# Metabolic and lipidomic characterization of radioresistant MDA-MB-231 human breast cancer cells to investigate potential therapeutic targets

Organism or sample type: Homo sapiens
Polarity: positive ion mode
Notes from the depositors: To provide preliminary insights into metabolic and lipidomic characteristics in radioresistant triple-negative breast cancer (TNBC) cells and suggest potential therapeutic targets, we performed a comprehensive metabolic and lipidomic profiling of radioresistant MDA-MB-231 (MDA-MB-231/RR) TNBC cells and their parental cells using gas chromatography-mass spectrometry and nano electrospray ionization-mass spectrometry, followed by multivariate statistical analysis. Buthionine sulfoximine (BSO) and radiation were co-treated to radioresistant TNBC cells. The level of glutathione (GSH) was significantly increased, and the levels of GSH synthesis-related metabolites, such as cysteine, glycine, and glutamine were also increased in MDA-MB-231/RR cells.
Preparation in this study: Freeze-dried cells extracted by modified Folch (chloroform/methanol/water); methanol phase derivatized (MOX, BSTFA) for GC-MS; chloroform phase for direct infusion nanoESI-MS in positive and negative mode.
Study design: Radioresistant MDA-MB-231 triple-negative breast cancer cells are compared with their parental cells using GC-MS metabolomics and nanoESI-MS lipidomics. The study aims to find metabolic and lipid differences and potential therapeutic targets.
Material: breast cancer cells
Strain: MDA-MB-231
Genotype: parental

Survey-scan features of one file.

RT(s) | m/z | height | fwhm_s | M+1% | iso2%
115 | 508.8 | 2.6e4 | 1 | - | -
115 | 564.2 | 2.3e4 | 5 | 57 | -
115 | 789.3 | 3.1e4 | 4 | - | -
115 | 789.5 | 3.1e4 | 3 | - | -
115 | 815.2 | 2.1e4 | 4 | - | -
115 | 822.8 | 2.1e4 | 8 | - | -
115 | 810.7 | 1.9e4 | 2 | - | -
115 | 1034.9 | 1.8e4 | 4 | - | -
115 | 591.1 | 2.4e4 | 3 | - | -
115 | 777.1 | 1.9e4 | 3 | - | -
115 | 642.1 | 1.7e4 | 8 | - | -
115 | 734.6 | 2.9e4 | 6 | - | -
115 | 768.5 | 2.0e4 | 3 | - | -
115 | 813.5 | 2.1e4 | 7 | - | -
115 | 825.0 | 2.0e4 | 4 | 59 | -
115 | 987.5 | 2.1e4 | 3 | - | -
116 | 730.6 | 2.3e4 | 3 | - | -
116 | 770.5 | 2.3e4 | 3 | 63 | -
116 | 611.3 | 2.9e4 | 2 | - | -
116 | 817.0 | 2.7e4 | 4 | - | -
116 | 775.8 | 2.4e4 | 11 | - | -
116 | 805.4 | 2.3e4 | 5 | - | -
116 | 823.4 | 1.9e4 | 1 | - | -
116 | 685.0 | 1.9e4 | 1 | - | -
116 | 721.0 | 1.8e4 | 2 | - | -
116 | 718.7 | 1.7e4 | 1 | - | -
116 | 608.2 | 1.7e4 | 1 | - | -
116 | 895.7 | 2.4e4 | 2 | - | -
116 | 774.8 | 2.2e4 | 8 | - | -
116 | 687.7 | 2.1e4 | 2 | - | -
116 | 757.9 | 1.9e4 | 2 | - | -
116 | 809.0 | 1.6e4 | 2 | - | -
116 | 531.8 | 1.8e4 | 1 | - | -
116 | 831.0 | 1.8e4 | 4 | - | -
116 | 687.5 | 2.0e4 | 5 | - | -
116 | 768.5 | 2.4e4 | 3 | - | -
116 | 686.5 | 1.7e4 | 2 | - | -
116 | 641.5 | 1.7e4 | 2 | - | -
117 | 1013.9 | 2.9e4 | 6 | - | -
117 | 1040.6 | 2.2e4 | 7 | - | -
117 | 480.7 | 2.1e4 | 4 | - | -
117 | 1039.4 | 1.9e4 | 5 | - | -
117 | 817.5 | 3.2e4 | 4 | - | -
117 | 768.3 | 2.4e4 | 1 | - | -
117 | 684.1 | 2.2e4 | 4 | - | -
117 | 585.2 | 2.3e4 | 3 | - | -
117 | 806.5 | 1.9e4 | 6 | - | -
117 | 1044.4 | 1.7e4 | 3 | - | -
117 | 610.5 | 3.3e4 | 2 | - | -
117 | 718.5 | 2.9e4 | 4 | - | -
117 | 784.2 | 2.0e4 | 1 | - | -
117 | 564.8 | 1.7e4 | 3 | - | -
117 | 579.7 | 1.9e4 | 7 | - | -
117 | 735.4 | 1.7e4 | 5 | - | -
117 | 1043.1 | 1.7e4 | 2 | - | -
117 | 944.5 | 1.7e4 | 3 | - | -
117 | 766.3 | 1.6e4 | 1 | - | -
117 | 733.2 | 1.8e4 | 2 | - | -
117 | 733.8 | 2.5e4 | 2 | - | -
117 | 684.1 | 2.3e4 | 2 | - | -
117 | 606.7 | 1.8e4 | 4 | - | -
117 | 750.5 | 1.6e4 | 1 | - | -
118 | 1087.5 | 1.8e4 | 2 | 83 | -
118 | 537.4 | 1.6e4 | 4 | - | -
118 | 1039.1 | 1.8e4 | 1 | - | -
118 | 623.8 | 1.7e4 | 3 | - | -
118 | 790.1 | 2.4e4 | 10 | - | -
118 | 640.8 | 2.0e4 | 2 | - | -
118 | 1035.6 | 1.8e4 | 5 | - | -
118 | 1062.9 | 1.7e4 | 3 | - | -
118 | 1037.8 | 1.7e4 | 1 | - | -
118 | 760.0 | 3.3e4 | 1 | - | -
118 | 686.3 | 1.7e4 | 1 | - | -
119 | 734.8 | 2.9e4 | 1 | - | -
119 | 1072.6 | 2.2e4 | 2 | - | -
119 | 865.4 | 1.8e4 | 1 | - | -
119 | 791.0 | 1.7e4 | 1 | - | -
119 | 1014.8 | 1.8e4 | 3 | - | -
119 | 733.8 | 2.7e4 | 1 | - | -
119 | 783.9 | 1.9e4 | 1 | - | -
